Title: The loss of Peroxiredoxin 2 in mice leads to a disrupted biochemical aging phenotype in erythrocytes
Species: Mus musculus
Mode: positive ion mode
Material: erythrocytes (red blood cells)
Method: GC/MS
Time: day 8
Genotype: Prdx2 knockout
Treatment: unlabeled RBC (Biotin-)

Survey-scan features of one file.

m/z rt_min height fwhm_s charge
489.2 15.56 7.3e4 3 -
195.1 15.57 1.0e5 4 -
279.1 15.57 6.8e4 1 -
266.2 15.57 1.0e5 3 -
203.1 15.58 9.2e4 6 -
131.2 15.58 7.5e4 5 -
162.3 15.58 6.8e4 2 -
248.7 15.58 8.8e4 3 -
220.4 15.58 7.3e4 3 -
297.2 15.58 6.7e4 1 -
96.9 15.59 1.1e5 1 -
116.9 15.59 8.1e4 6 -
189.4 15.59 6.8e4 3 -
133.1 15.60 3.1e5 5 -
145.5 15.60 8.3e4 5 -
339.2 15.60 1.0e5 1 -
197.0 15.60 8.0e4 2 -
340.3 15.60 1.6e5 2 -
265.2 15.61 1.7e5 6 -
103.0 15.61 9.1e4 2 -
203.7 15.61 9.0e4 2 -
430.9 15.61 7.0e4 3 -
132.7 15.61 1.7e5 1 -
315.1 15.61 9.9e4 2 -
105.1 15.61 6.8e4 3 -
280.6 15.62 3.2e5 1 -
72.3 15.62 3.1e5 2 -
194.1 15.62 1.0e5 2 -
279.6 15.62 7.0e4 2 -
269.1 15.62 7.0e4 1 -
118.3 15.62 6.8e4 4 -
205.2 15.62 2.3e5 5 -
178.2 15.62 8.0e4 2 -
146.0 15.63 1.5e5 3 -
279.8 15.63 1.2e5 3 -
253.1 15.63 1.1e5 4 -
195.5 15.63 7.2e4 1 -
267.3 15.64 2.1e5 2 -
432.1 15.64 6.7e4 1 -
329.1 15.64 9.7e4 3 -
400.6 15.64 7.2e4 3 -
415.1 15.65 1.4e5 3 -
431.2 15.65 1.2e5 2 -
146.5 15.66 1.5e5 3 -
95.3 15.66 7.8e4 4 -
204.9 15.66 1.8e5 2 -
326.0 15.66 1.4e5 7 -
399.0 15.66 7.2e4 3 -
146.0 15.68 1.1e5 2 -
359.2 15.68 6.8e4 1 -
190.4 15.68 1.2e5 2 -
416.1 15.68 7.7e4 6 -
383.0 15.68 6.9e4 2 -
176.1 15.68 6.9e4 3 -
339.3 15.69 6.9e4 2 -
205.7 15.69 2.8e5 5 -
249.1 15.69 1.3e5 7 -
89.2 15.70 8.8e4 3 1
119.1 15.70 1.2e5 7 -
278.9 15.70 8.8e4 8 -
428.4 15.70 6.9e4 4 -
415.3 15.70 8.4e4 1 -
78.2 15.70 7.1e4 3 -
295.3 15.71 8.5e4 2 -
340.3 15.71 1.5e5 1 -
324.1 15.71 7.8e4 5 -
323.3 15.72 6.7e4 2 -
268.1 15.72 8.3e4 3 -
145.2 15.72 7.9e4 4 -
95.2 15.73 1.1e5 1 -
195.0 15.73 9.6e4 3 -
280.3 15.73 1.5e5 2 -
415.2 15.74 1.0e5 5 -
352.8 15.74 6.9e4 2 -
252.2 15.74 6.6e4 1 -
315.0 15.74 7.2e4 2 -
202.4 15.74 7.0e4 2 -
329.2 15.74 6.7e4 2 -
344.1 15.75 7.5e4 5 -
205.1 15.75 2.0e5 7 -
339.2 15.75 7.2e4 3 -
339.8 15.76 8.4e4 4 -
209.9 15.76 8.0e4 3 -
115.0 15.76 7.1e4 5 -
429.9 15.77 1.1e5 2 -
253.1 15.77 1.1e5 4 -
103.0 15.77 7.8e4 3 -
313.2 15.77 7.6e4 2 -
279.3 15.77 8.3e4 2 -
249.3 15.78 9.0e4 2 -
77.1 15.78 8.7e4 3 -
401.1 15.78 7.9e4 2 -
204.4 15.79 1.2e5 6 -
276.9 15.79 7.9e4 3 -
72.0 15.79 1.7e5 4 -
280.2 15.79 1.5e5 4 -
203.3 15.79 8.8e4 2 -
326.3 15.79 9.5e4 2 -
414.7 15.79 8.4e4 2 -
295.0 15.80 1.4e5 1 1
132.2 15.80 8.1e4 10 -
91.1 15.80 6.8e4 2 -
131.2 15.81 8.1e4 2 -
324.0 15.82 7.3e4 2 -
401.0 15.82 1.2e5 1 -
278.9 15.82 1.2e5 2 -
118.8 15.82 1.1e5 3 -
164.0 15.83 6.8e4 2 -
210.1 15.83 1.1e5 3 -
266.1 15.83 8.0e4 2 -
354.9 15.84 1.3e5 2 -
203.4 15.84 7.2e4 3 -
55.1 15.84 9.5e4 8 -
357.2 15.84 8.6e4 4 -
293.2 15.84 7.8e4 1 -
179.1 15.84 7.5e4 2 -
117.2 15.84 7.1e4 2 -
428.7 15.85 1.1e5 2 -
248.8 15.85 9.7e4 2 -
355.6 15.85 7.5e4 1 -
252.2 15.85 7.0e4 1 -
197.2 15.85 1.1e5 9 -
133.6 15.86 8.2e4 2 -
71.9 15.87 1.2e5 2 -
195.1 15.87 1.1e5 3 -
415.1 15.87 1.3e5 8 -
162.9 15.87 9.6e4 2 -
77.1 15.87 7.3e4 3 -
237.2 15.87 7.2e4 1 -
249.1 15.87 1.4e5 10 -
415.4 15.88 1.2e5 3 -
328.6 15.88 7.9e4 1 -
268.1 15.89 1.1e5 6 -
179.4 15.89 8.5e4 1 -
340.2 15.89 1.1e5 2 -
416.1 15.89 7.3e4 8 -
145.5 15.90 1.2e5 1 -
220.6 15.90 1.1e5 5 -
149.1 15.90 1.2e5 4 -
401.1 15.90 1.1e5 2 -
131.2 15.90 8.4e4 3 -
115.0 15.90 7.7e4 5 -
278.5 15.90 6.7e4 3 -
327.4 15.91 1.2e5 2 -
356.1 15.91 1.1e5 2 -
66.1 15.91 7.1e4 2 -
121.0 15.91 6.8e4 7 -
340.6 15.92 2.7e5 2 -
205.2 15.93 1.7e5 4 -
146.3 15.93 1.3e5 2 -
103.0 15.93 6.6e4 4 -
222.1 15.93 8.9e4 4 -
190.2 15.93 7.3e4 2 -
311.3 15.94 2.8e5 2 -
188.8 15.94 7.4e4 1 -
278.6 15.95 8.6e4 2 -
97.0 15.95 7.4e4 2 -
312.3 15.95 9.0e4 2 -
343.1 15.96 2.1e5 14 -
57.1 15.96 9.3e4 4 -
134.1 15.96 8.5e4 9 -
145.7 15.96 7.7e4 2 -
132.0 15.96 7.1e4 4 -
265.1 15.96 1.7e5 3 -
340.1 15.96 1.1e5 2 -
252.9 15.96 9.5e4 4 -
145.1 15.97 8.9e4 3 -
338.7 15.97 6.6e4 3 -
326.0 15.97 1.3e5 3 -
285.3 15.97 7.2e4 2 -
264.2 15.97 7.1e4 1 -
398.9 15.98 6.8e4 1 -
431.1 15.98 1.0e5 2 -
135.1 15.99 1.6e5 9 -
205.5 15.99 2.1e5 6 -
95.5 15.99 1.1e5 2 -
71.2 15.99 7.8e4 4 -
132.7 16.00 1.6e5 1 -
328.0 16.00 1.1e5 3 -
203.7 16.00 7.8e4 2 -
297.1 16.00 7.5e4 1 -
223.6 16.00 6.9e4 3 -
280.2 16.00 1.7e5 3 -
399.2 16.00 9.6e4 3 -
322.9 16.00 7.6e4 1 -
279.7 16.01 1.3e5 2 -
415.1 16.01 1.4e5 5 1
104.9 16.01 7.0e4 4 -
339.7 16.02 9.2e4 3 -
163.0 16.02 8.6e4 2 -
71.8 16.02 1.6e5 2 -
204.7 16.02 1.4e5 6 -
344.2 16.02 7.1e4 3 -
219.2 16.03 1.1e5 2 1
253.3 16.03 9.4e4 1 -
146.4 16.03 1.3e5 2 -
121.0 16.03 1.1e5 2 -
203.9 16.04 8.4e4 1 -
284.2 16.04 8.4e4 2 -
149.2 16.04 6.9e4 2 -
